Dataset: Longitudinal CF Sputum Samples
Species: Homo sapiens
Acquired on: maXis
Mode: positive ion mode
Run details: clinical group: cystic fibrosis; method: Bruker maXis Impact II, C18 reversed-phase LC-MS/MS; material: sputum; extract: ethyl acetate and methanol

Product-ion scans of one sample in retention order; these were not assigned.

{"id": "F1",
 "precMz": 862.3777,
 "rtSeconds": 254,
 "mz": [767.4374,846.5995,860.6204,860.8765,862.3697],
 "i": [4,4,56,100,11]}

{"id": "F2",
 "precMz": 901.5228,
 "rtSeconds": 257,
 "mz": [215.1400,243.1313,268.1625,302.1302,314.1731,356.2122,399.2562,415.2187,416.2187,427.2557,483.2786,500.3068,510.2941,511.2952,528.3027,529.3041,530.3179,613.3859,623.3760,641.3835,642.3845,657.3432,753.4180,770.4231,771.4379,772.4447,883.5198,901.5241],
 "i": [10,8,12,14,15,12,12,72,16,14,8,15,9,12,96,25,10,8,15,58,19,23,10,70,20,10,13,100]}

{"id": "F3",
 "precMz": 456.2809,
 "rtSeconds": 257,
 "mz": [87.1064,101.0724,110.0733,146.0953,159.0954,173.1299,181.0552,183.1494,201.1252,202.1252,222.1030,229.1553,230.1550,239.1142,240.0980,242.1524,243.1565,257.1258,315.2113,329.1833,339.1700,352.1957,353.1836,354.2208,370.2022,373.9753,439.2344,442.2639],
 "i": [6,7,6,9,7,58,6,6,31,18,5,100,16,6,7,10,9,15,6,11,6,8,10,6,12,6,7,6]}

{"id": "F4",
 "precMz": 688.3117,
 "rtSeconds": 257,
 "mz": [104.0558,144.0842,159.0927,195.0817,212.1031,223.0719,225.1207,229.1608,240.0959,243.1327,272.1729,290.1329,295.1381,301.1541,302.1572,318.1251,318.1800,319.1805,343.1414,371.1391,372.1364,441.1622,529.2199,530.2153,557.2148,558.2195,562.2346,620.7770],
 "i": [17,10,100,5,6,5,6,9,35,5,9,28,9,54,12,22,39,10,13,41,10,6,23,11,32,6,5,5]}

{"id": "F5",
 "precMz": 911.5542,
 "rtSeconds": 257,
 "mz": [200.1469,201.1227,229.1615,242.1464,257.1248,330.1649,344.1835,442.2613,470.2991,473.2654,483.2853,552.3176,553.3139,570.3214,571.3263,598.3647,638.3882,655.4108,665.4016,666.3820,683.4060,684.4107,685.4066,780.4599,911.5596],
 "i": [5,6,10,6,5,5,4,6,4,5,7,12,11,28,8,5,6,5,16,12,100,26,7,4,34]}

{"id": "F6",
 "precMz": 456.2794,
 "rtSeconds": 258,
 "mz": [86.1000,101.0779,120.0844,132.1008,173.1268,174.1318,201.1273,214.1531,229.1534,229.1991,230.1575,239.1137,240.0935,242.1503,243.1514,257.1260,260.1820,314.2080,315.2067,338.9727,342.2326,352.1993,353.1858,358.1711,363.6559,370.2039,371.2067,442.2654],
 "i": [9,5,12,6,43,6,14,5,100,5,6,19,9,20,9,5,6,13,7,6,5,6,8,6,5,16,7,13]}

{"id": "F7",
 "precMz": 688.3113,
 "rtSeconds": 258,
 "mz": [104.0557,144.0800,159.0929,160.0971,170.0627,187.0964,195.0720,212.1073,229.1518,240.0966,261.1675,290.1294,301.1529,302.1585,318.1302,318.1797,326.1176,343.1427,371.1446,372.1410,387.1690,529.2198,530.2275,540.2681,541.1789,555.3419,557.2198,558.2189],
 "i": [48,10,100,34,11,10,14,22,17,79,13,31,86,17,25,47,10,23,61,12,11,23,18,10,12,10,57,19]}

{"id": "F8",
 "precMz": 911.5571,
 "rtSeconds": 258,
 "mz": [86.0988,229.1602,242.1510,257.1153,264.1349,266.1421,315.2120,342.2370,370.2078,425.2596,440.2270,442.2710,470.2972,483.2914,538.3198,552.3172,553.3223,570.3210,571.3231,594.3069,655.4272,665.3986,666.3953,683.4086,684.4036,853.0803,909.4372,911.5619],
 "i": [7,10,9,9,7,7,7,10,12,8,8,7,9,7,13,9,9,25,11,8,7,27,9,100,16,7,12,21]}

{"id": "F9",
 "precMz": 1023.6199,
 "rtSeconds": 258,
 "mz": [353.2585,387.1916,485.1635,492.9719,557.2388,597.2411,609.3815,634.3235,656.2686,689.6750,704.4380,760.7574,816.8734,829.8895,831.6707,843.2957,860.4244,878.0103,884.2015,913.8406,918.5076,925.0841,936.3374,971.8745,988.2011,1021.4830,1022.0346,1023.6204],
 "i": [4,4,4,4,4,4,4,5,5,4,4,5,4,4,5,5,4,4,5,5,4,4,4,4,5,4,4,100]}

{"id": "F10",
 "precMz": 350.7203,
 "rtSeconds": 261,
 "mz": [106.0683,114.0410,116.0375,118.0876,142.0339,146.0609,154.0325,160.0442,174.0562,185.0683,189.0690,200.1779,201.1245,202.1307,209.0876,211.1275,229.1178,242.1465,248.0801,259.0721,269.1903,277.0976,305.0976,309.1337,333.0898,340.1587,342.2038,343.1801],
 "i": [74,58,11,11,26,15,9,100,16,12,11,9,84,9,9,12,54,14,8,9,9,14,32,10,20,10,17,11]}

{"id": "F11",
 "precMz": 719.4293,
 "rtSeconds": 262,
 "mz": [130.0667,229.1546,246.0889,326.2495,341.2218,359.1742,360.1749,427.2387,430.2453,440.2849,444.2658,458.2413,472.2554,473.2657,543.3343,554.3005,570.3592,571.3239,572.3222,573.3187,574.3328,576.2935,660.8544,675.7159,676.4156,699.3496,717.3835,719.4354],
 "i": [9,18,57,11,11,100,27,12,10,22,22,21,69,12,18,22,9,56,15,9,11,11,10,9,8,13,12,19]}

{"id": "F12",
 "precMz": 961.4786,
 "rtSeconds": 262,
 "mz": [219.1486,244.1063,276.1358,277.1312,312.1506,391.1779,392.1771,407.2247,408.2108,443.2476,444.2522,445.2630,519.2312,520.2365,553.3038,571.3019,587.2761,615.2797,631.2913,701.3337,718.3733,768.3351,830.3858,831.4162,886.4526,943.4866,958.6784,961.4802],
 "i": [8,28,7,10,16,15,15,7,12,100,17,9,18,12,8,20,15,7,9,9,15,8,16,11,8,7,7,67]}

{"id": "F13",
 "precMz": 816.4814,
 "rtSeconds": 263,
 "mz": [200.1423,201.1407,228.1332,231.0956,245.1835,326.1699,341.2183,342.2201,344.1819,345.1811,424.2530,425.2522,442.2614,443.2644,457.2650,475.2738,553.2974,554.3022,555.2846,571.3060,572.3182,588.3663,656.3931,666.3805,667.3850,684.3929,685.3918,816.4894],
 "i": [42,15,80,18,22,15,100,27,56,19,19,13,15,14,16,25,83,42,21,83,26,14,20,17,12,73,29,19]}

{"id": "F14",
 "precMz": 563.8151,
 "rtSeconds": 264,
 "mz": [84.0478,84.0857,86.0990,133.1101,147.1124,155.0816,159.0931,173.1256,197.1334,229.1589,282.1517,291.0995,294.1423,302.1797,305.1734,312.1533,313.1574,337.1981,342.2251,349.1609,351.6929,373.2390,377.1235,397.2320,407.2254,408.2213,446.9372,495.2610],
 "i": [35,27,53,26,34,26,67,100,46,39,28,32,27,32,28,55,44,30,31,35,71,45,28,54,26,27,26,29]}

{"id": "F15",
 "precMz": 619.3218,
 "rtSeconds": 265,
 "mz": [120.0702,120.0848,121.0872,128.1075,157.0642,200.1375,217.1336,245.0739,261.1549,302.1483,303.1525,316.1372,322.1979,353.9520,414.9875,424.4016,449.2216,455.9953,475.9902,477.9784,494.1896,522.7086,530.9147,537.2100,540.0018,558.0248,562.8711,577.9391],
 "i": [9,10,16,10,9,10,11,9,9,100,25,9,9,9,9,9,15,11,15,31,9,10,9,9,19,11,9,9]}

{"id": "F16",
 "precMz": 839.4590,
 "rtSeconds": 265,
 "mz": [159.0929,229.1518,337.1655,398.7516,440.2250,539.2672,548.2654,570.3145,588.0720,655.1830,669.7994,686.2520,713.8191,747.8442,756.7269,794.7590,804.4491,807.2905,816.3393,829.3924,831.3806,834.9391,836.3946,836.4555,837.1406,837.4551,837.8423,839.4552],
 "i": [11,13,6,7,6,8,6,6,8,7,7,6,6,8,6,6,6,6,7,8,9,8,6,9,7,10,7,100]}

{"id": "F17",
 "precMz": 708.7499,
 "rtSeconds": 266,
 "mz": [120.0673,129.1043,143.1215,186.1241,199.1775,201.1243,219.1340,229.1529,263.1416,264.1471,300.2071,302.1555,342.2031,404.2483,455.2856,515.3505,517.3323,577.3085,578.3141,619.8616,625.4044,630.4174,633.8575,636.3843,636.7155,684.3378,690.3912,708.7494],
 "i": [36,33,25,46,23,51,100,85,28,26,28,25,45,76,52,24,28,35,24,65,31,30,26,27,23,24,33,29]}

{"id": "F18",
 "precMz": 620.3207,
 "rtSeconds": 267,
 "mz": [86.1041,120.0842,159.0933,199.1857,207.1127,208.1210,214.1184,229.1580,235.1095,288.2065,329.1356,330.1522,334.1794,335.1852,342.2012,346.1599,397.2064,417.2398,430.2314,503.2643,503.7725,563.2446,564.2477,564.3133,565.3184,576.8112,577.2849,598.3187],
 "i": [10,15,10,9,100,21,12,9,67,18,13,9,27,13,10,10,17,10,10,30,15,20,8,43,19,10,12,16]}

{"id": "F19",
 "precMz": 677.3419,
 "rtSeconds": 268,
 "mz": [120.0836,157.0630,174.0884,184.0714,202.0820,219.1501,235.1069,288.2019,321.1519,331.1392,332.1240,349.1504,350.1516,417.2430,418.2443,448.2152,449.2202,562.2689,564.3118,565.3202,576.7983,577.3037,611.8000,620.3243,668.3373,668.8333,669.3293,677.3408],
 "i": [35,12,29,8,61,10,13,20,16,26,9,100,15,13,6,25,9,7,51,11,20,8,8,8,9,10,12,89]}

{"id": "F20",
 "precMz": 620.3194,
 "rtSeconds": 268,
 "mz": [103.0595,187.1074,207.1138,208.1168,214.1136,228.1314,228.1755,233.1662,235.1058,236.1181,247.1381,271.1811,288.2090,321.1667,329.1420,334.1751,353.1963,419.2610,456.0205,503.2587,503.7613,523.2945,546.2296,564.3078,576.2709,577.6254,611.7960,620.3202],
 "i": [8,10,77,8,12,9,9,9,100,9,11,9,9,8,10,26,10,10,10,11,8,8,12,54,10,11,12,44]}

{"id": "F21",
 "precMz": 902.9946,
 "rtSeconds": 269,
 "mz": [132.1044,214.1596,229.1949,321.2010,342.1987,399.1849,405.1629,441.2640,477.2726,560.3582,572.1696,588.3339,589.3425,633.3654,643.2402,653.7653,682.8673,684.3629,770.9236,805.5130,809.4432,824.7782,843.9614,894.9854,897.0882,899.4600,900.9716,903.0009],
 "i": [8,9,10,10,12,11,8,29,32,11,9,48,16,11,9,11,12,8,11,9,10,11,13,9,8,10,11,100]}

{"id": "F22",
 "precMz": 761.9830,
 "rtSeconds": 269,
 "mz": [187.1428,215.1415,216.1366,261.1501,270.1482,302.1638,447.7300,497.2291,577.1926,584.4233,588.8636,610.9014,611.4089,611.9077,627.0199,654.4029,654.9525,655.4170,662.2952,688.8517,689.7425,695.9327,712.3165,713.5994,752.4711,759.8392,760.4401,761.9767],
 "i": [74,49,25,26,35,63,22,22,23,26,23,100,54,28,23,38,22,37,26,23,33,25,26,22,28,25,35,98]}

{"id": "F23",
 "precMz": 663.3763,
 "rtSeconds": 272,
 "mz": [84.0865,120.0828,136.0820,147.1123,173.1290,174.1308,201.1236,212.1036,227.1766,288.1497,332.1601,375.1682,414.2285,428.2826,429.2919,442.2621,443.2679,449.2575,458.2464,460.2502,488.2496,509.2726,569.3078,587.3271,591.3477,592.3539,645.3445,659.3606],
 "i": [6,8,5,7,100,6,50,11,6,11,6,14,6,21,6,6,6,7,7,7,17,6,7,20,37,6,12,10]}

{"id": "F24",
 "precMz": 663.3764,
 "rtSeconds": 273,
 "mz": [136.0779,147.1124,173.1290,201.1220,212.1049,215.0548,217.1190,218.1257,229.1557,270.1416,410.2749,428.2816,478.2082,498.3336,513.5609,539.2512,541.3035,579.7776,580.3112,587.3105,588.7933,589.2886,591.3439,592.3497,598.9058,613.2990,624.3499,636.3483],
 "i": [14,13,100,46,11,11,9,11,9,19,13,10,10,10,10,12,9,16,12,9,20,13,31,21,12,11,13,15]}

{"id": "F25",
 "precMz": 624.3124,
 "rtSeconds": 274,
 "mz": [101.0736,136.0765,157.0793,170.0571,185.1646,187.1397,213.1620,229.1488,240.1292,247.1109,249.1089,369.1628,398.1715,456.2415,564.9600,566.3041,588.8559,596.3038,622.0261],
 "i": [4,5,4,5,9,7,6,4,4,23,4,4,4,5,5,5,4,5,100]}

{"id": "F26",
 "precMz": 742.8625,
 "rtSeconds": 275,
 "mz": [104.0578,201.0713,207.1138,218.0955,229.0633,246.0906,247.0914,288.2024,315.1104,333.1223,417.2450,435.1672,448.2130,452.1973,462.1806,480.1885,551.2667,562.2380,564.3138,565.3134,579.2507,677.3947,677.8338,678.4024,733.8608,734.3454,734.8491,742.8634],
 "i": [7,10,6,7,15,43,6,23,8,26,8,12,7,6,15,12,11,6,19,10,7,11,8,6,11,7,12,100]}

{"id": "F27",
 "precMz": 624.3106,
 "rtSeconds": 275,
 "mz": [185.1658,187.1416,247.1107,248.1148,329.1902,444.7142,465.7101,528.1708,529.2060,622.0279,624.3043],
 "i": [8,5,60,7,4,7,5,5,6,100,4]}

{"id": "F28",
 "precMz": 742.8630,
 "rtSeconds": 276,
 "mz": [104.0544,120.0807,201.0710,246.0908,284.1964,315.1121,333.1263,417.2382,452.2283,463.1676,476.2291,481.1904,482.3414,484.2566,501.2185,519.3060,558.3019,564.3096,579.2599,678.3048,723.1484,733.8566,734.3671,734.8511,735.3483,739.3495,739.6719,742.8632],
 "i": [17,11,30,32,12,20,22,15,10,11,10,15,9,10,10,11,10,15,22,17,12,12,10,13,14,13,16,100]}

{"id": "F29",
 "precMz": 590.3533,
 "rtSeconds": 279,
 "mz": [86.0979,185.0926,185.1645,200.1394,201.1225,212.1021,213.1062,228.1342,229.1161,231.1709,280.1652,281.1651,282.1829,298.1748,313.2190,325.1844,341.2173,342.1994,343.2110,407.2273,424.2557,425.2415,440.2844,441.2836,442.2625,443.2673,498.1773,509.2687],
 "i": [26,11,18,73,70,74,11,58,99,45,24,13,11,16,27,48,89,65,26,11,18,16,57,17,100,46,11,56]}

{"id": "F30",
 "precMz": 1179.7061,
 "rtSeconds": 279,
 "mz": [229.1148,309.1323,341.2057,342.1941,347.1373,440.2796,441.2752,442.2143,442.2661,483.0528,538.3332,607.3474,634.3702,720.3989,731.3727,737.4544,737.4991,738.4305,739.4315,740.4435,839.5097,944.5264,956.1289,977.2827,979.1002,1016.5799,1062.6808,1179.7175],
 "i": [5,5,7,6,5,7,13,6,15,5,6,6,5,7,5,13,9,15,71,18,5,5,5,6,5,5,5,100]}

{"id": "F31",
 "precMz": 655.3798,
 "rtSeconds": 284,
 "mz": [86.1034,212.1025,227.1737,246.0898,248.0870,325.1882,326.2374,341.2180,345.1572,359.1763,360.1813,425.2367,440.2860,442.2636,443.2653,444.2727,455.2209,458.2428,472.2570,473.2533,509.2678,510.2755,543.3273,554.3004,555.3514,571.3213,572.3323,622.3521],
 "i": [12,49,13,44,11,48,9,9,22,95,12,17,20,100,22,18,9,22,69,9,14,16,19,25,9,58,31,23]}

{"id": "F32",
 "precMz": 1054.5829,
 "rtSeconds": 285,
 "mz": [136.0825,295.1577,303.1268,355.2349,419.2196,484.2639,518.3002,519.2980,537.2832,576.3137,631.3738,632.3856,636.3662,637.3500,647.3367,668.3694,707.3991,732.4327,760.4282,761.4186,762.4128,778.4658,865.4409,923.4987,924.4849,934.5552,1041.4301,1054.5790],
 "i": [8,7,7,8,16,11,34,14,10,7,17,8,8,8,7,8,7,6,37,20,7,8,6,27,20,6,7,100]}

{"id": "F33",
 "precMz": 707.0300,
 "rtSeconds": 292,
 "mz": [159.0996,170.0952,173.1266,229.1542,230.1593,242.1303,246.0929,247.1446,300.1966,341.1483,345.1536,346.1767,353.1838,373.1754,496.2111,507.5776,517.3065,538.4033,583.3229,588.1092,592.3467,608.8907,619.1880,668.0046,683.7147,694.3955,704.7079,705.3082],
 "i": [8,13,6,100,13,6,10,6,6,6,27,9,8,12,6,6,6,6,7,6,6,7,6,6,7,7,6,6]}

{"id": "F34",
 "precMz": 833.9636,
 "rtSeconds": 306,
 "mz": [136.0772,143.1187,234.1253,262.1092,322.1449,333.1561,343.2094,364.1718,390.1748,417.1601,450.2345,451.2450,519.2203,520.2225,524.6358,529.3023,563.3187,583.4677,603.9739,662.3911,667.2886,738.0257,746.9174,775.4763,779.3720,832.3929,832.4283,833.9658],
 "i": [9,9,24,7,26,7,9,8,8,7,40,14,20,9,7,7,18,8,7,18,13,10,23,24,12,8,8,100]}

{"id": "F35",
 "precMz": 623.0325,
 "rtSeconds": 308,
 "mz": [136.0775,197.0916,207.1065,247.9677,255.1034,260.9706,293.0036,303.1571,311.0036,313.1660,321.1062,370.9863,387.9174,390.9134,426.2734,440.4435,458.9727,475.9973,477.9189,477.9900,486.9867,536.2472,539.9982,540.0635,566.8819,598.7431,619.3294,623.0260],
 "i": [30,32,21,25,25,21,24,22,23,20,23,21,20,24,21,29,21,40,22,62,26,22,25,26,22,25,21,100]}

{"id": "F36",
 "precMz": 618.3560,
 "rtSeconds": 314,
 "mz": [185.1783,213.1565,231.1700,232.1736,234.1242,237.1298,258.1145,285.1005,337.1113,390.1873,405.1765,417.2603,433.1619,458.2268,469.9367,470.8587,488.0563,489.0721,501.0097,510.2313,520.7769,541.9056,546.2488,550.5165,553.3004,573.3361,586.2501,611.9002],
 "i": [28,29,100,41,33,31,51,33,26,34,31,44,44,30,37,25,27,30,30,27,25,26,29,35,27,27,29,37]}

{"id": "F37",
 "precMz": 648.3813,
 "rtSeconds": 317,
 "mz": [156.0863,202.0892,229.1535,230.1580,287.2018,299.6882,315.1685,316.1697,323.1616,341.2265,357.1729,358.1775,422.2180,436.1239,453.8912,457.2752,470.2479,485.2796,553.3425,582.8203,585.3102,598.3483,599.3651,602.8449,645.1614,645.3856,645.8882,646.1719],
 "i": [13,16,100,15,12,9,21,16,8,10,12,11,9,10,9,11,11,10,9,10,14,11,13,9,21,14,10,14]}

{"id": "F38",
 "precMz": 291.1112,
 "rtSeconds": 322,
 "mz": [97.9907,101.0256,102.0661,103.0597,104.0596,112.0915,118.0347,120.0831,131.0531,132.0559,143.0035,150.8960,158.9318,161.0976,166.0980,169.0894,175.0675,179.0648,183.0928,194.0605,195.0381,197.0404,211.0869,212.0824,215.0194,218.0595,238.9091,285.1797],
 "i": [6,8,7,6,9,7,6,16,29,9,8,8,6,6,6,6,9,14,10,8,6,73,100,26,7,10,6,11]}

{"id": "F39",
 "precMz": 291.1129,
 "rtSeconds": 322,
 "mz": [103.0580,104.0604,119.0499,131.0547,132.0879,135.0104,135.1208,162.0602,166.0707,178.0774,182.1624,183.0922,184.0957,197.0403,198.0399,201.0144,202.1115,204.0850,206.9197,207.0287,209.0522,211.0867,211.9834,212.0894,212.8345,212.9574,218.1282,243.1375],
 "i": [15,8,7,24,12,9,7,6,7,6,8,52,16,42,21,8,10,6,8,6,9,100,7,23,7,7,7,8]}

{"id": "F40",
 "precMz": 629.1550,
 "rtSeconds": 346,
 "mz": [431.1287,435.1092,436.1138,453.1257,454.1291,531.1373,629.1545],
 "i": [6,14,7,100,18,4,26]}

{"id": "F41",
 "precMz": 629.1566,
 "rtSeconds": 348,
 "mz": [197.0422,431.1227,435.1132,453.1240,454.1255,629.1541],
 "i": [7,7,11,100,25,30]}

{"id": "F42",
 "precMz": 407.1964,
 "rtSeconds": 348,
 "mz": [171.0622,172.0418,190.0503,191.0521,196.9628,201.1276,205.1318,209.1229,219.0980,235.1622,235.2013,248.9748,307.0192,307.9793,314.1946,333.0570,333.1226,334.1299,389.1831],
 "i": [5,32,100,8,6,4,5,7,5,4,5,7,4,4,5,4,25,5,4]}

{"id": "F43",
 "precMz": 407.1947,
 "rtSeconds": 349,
 "mz": [133.0144,144.0700,145.0356,145.0511,168.0369,169.0183,171.0549,172.0436,190.0499,191.0529,191.8052,193.0913,201.9544,215.9653,226.9765,232.1536,244.1153,246.1913,252.9339,276.8214,321.2259,324.1702,333.1166,334.1257,345.0591,351.1254,391.1442,407.1972],
 "i": [6,11,6,11,6,7,9,49,100,8,5,5,9,7,6,6,7,7,9,6,6,6,13,8,6,11,7,6]}

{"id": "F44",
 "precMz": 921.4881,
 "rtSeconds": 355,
 "mz": [84.0471,104.1129,140.0721,216.1460,243.1342,261.1461,265.1169,295.1283,302.1312,329.9974,338.2132,350.0107,350.1927,354.8669,357.2142,366.1455,374.2292,416.2188,437.1833,510.2752,547.3240,649.3300,735.3765,778.3630,778.4584,791.4131,855.9232,918.4691],
 "i": [18,17,17,16,100,57,20,26,22,18,22,17,17,20,17,18,33,23,21,18,16,19,26,17,16,18,31,23]}

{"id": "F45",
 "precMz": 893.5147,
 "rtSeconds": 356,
 "mz": [229.1544,230.1584,315.1709,386.1950,437.1926,439.2174,454.2338,456.2810,486.7701,508.7745,585.3130,613.3177,623.3445,631.5643,691.8733,765.9150,776.7411,783.9172,792.4153,792.9316,828.4622,835.9761,847.2390,856.4979,869.5144,887.4979,888.4861,891.9836],
 "i": [100,16,8,10,28,7,8,8,7,10,9,11,7,10,9,13,10,8,10,19,7,9,9,10,10,8,8,7]}

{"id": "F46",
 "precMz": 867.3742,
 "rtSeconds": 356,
 "mz": [162.9692,215.0958,437.1852,439.2021,453.1668,454.1768,455.1700,547.8007,605.5409,796.5258,860.8906],
 "i": [4,5,10,4,100,21,8,5,7,4,5]}

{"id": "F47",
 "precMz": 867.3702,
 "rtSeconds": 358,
 "mz": [250.9794,437.1887,438.2005,453.1646,454.1699,455.1603,605.5538],
 "i": [4,16,5,100,16,13,7]}

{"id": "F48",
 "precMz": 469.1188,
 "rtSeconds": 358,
 "mz": [105.0766,119.0876,124.0803,125.0010,131.0487,132.0587,143.1266,162.1388,166.0704,184.0755,184.1088,185.0838,188.9243,216.0634,231.1077,245.0911,285.2393,302.1226,320.9825,321.0197,326.9189,343.0683,347.0890,371.9515,411.0935,426.0085,439.2691,467.2619],
 "i": [8,9,9,15,17,7,9,10,6,100,6,10,8,14,9,8,11,7,8,8,7,7,6,7,9,10,7,10]}

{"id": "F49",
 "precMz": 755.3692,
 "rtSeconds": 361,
 "mz": [131.0837,184.0752,240.0997,246.1992,270.1781,275.1266,300.9849,307.2141,317.0324,338.2348,361.2765,362.2839,363.2925,392.2800,392.3030,393.2852,437.1922,438.2037,454.1694,484.3276,504.2129,507.8169,696.7567,704.7526,716.1921,752.5676,753.1473,753.3643],
 "i": [9,30,14,8,9,9,8,7,12,8,28,10,7,9,8,8,100,33,7,9,9,10,10,11,16,9,8,11]}

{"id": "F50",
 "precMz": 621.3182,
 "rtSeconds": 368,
 "mz": [115.9622,136.0765,220.1203,221.1379,231.1039,240.1659,241.1803,249.1565,249.9334,250.1605,301.2055,337.2781,359.6906,397.7375,431.1003,436.9784,442.2171,462.3260,470.7639,490.2252,550.6661,551.7441,553.1293,562.2426,571.8149,594.0906,603.3139,619.2864],
 "i": [23,100,20,22,22,47,19,63,25,44,30,28,20,24,20,20,23,24,22,35,30,20,23,27,25,29,28,22]}

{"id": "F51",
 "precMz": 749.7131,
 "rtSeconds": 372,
 "mz": [136.0782,137.0831,184.0747,249.1595,250.1621,258.1534,277.1518,278.1558,337.1108,348.1877,349.1896,361.2710,392.2975,437.1931,438.2014,518.2924,519.3046,611.5475,633.9697,661.1499,671.0266,677.3956,706.9017,738.7092,744.0537,746.6004,747.6072,749.7086],
 "i": [38,20,85,100,9,9,65,22,38,22,11,48,18,59,22,10,9,9,9,10,8,9,12,17,16,24,40,15]}
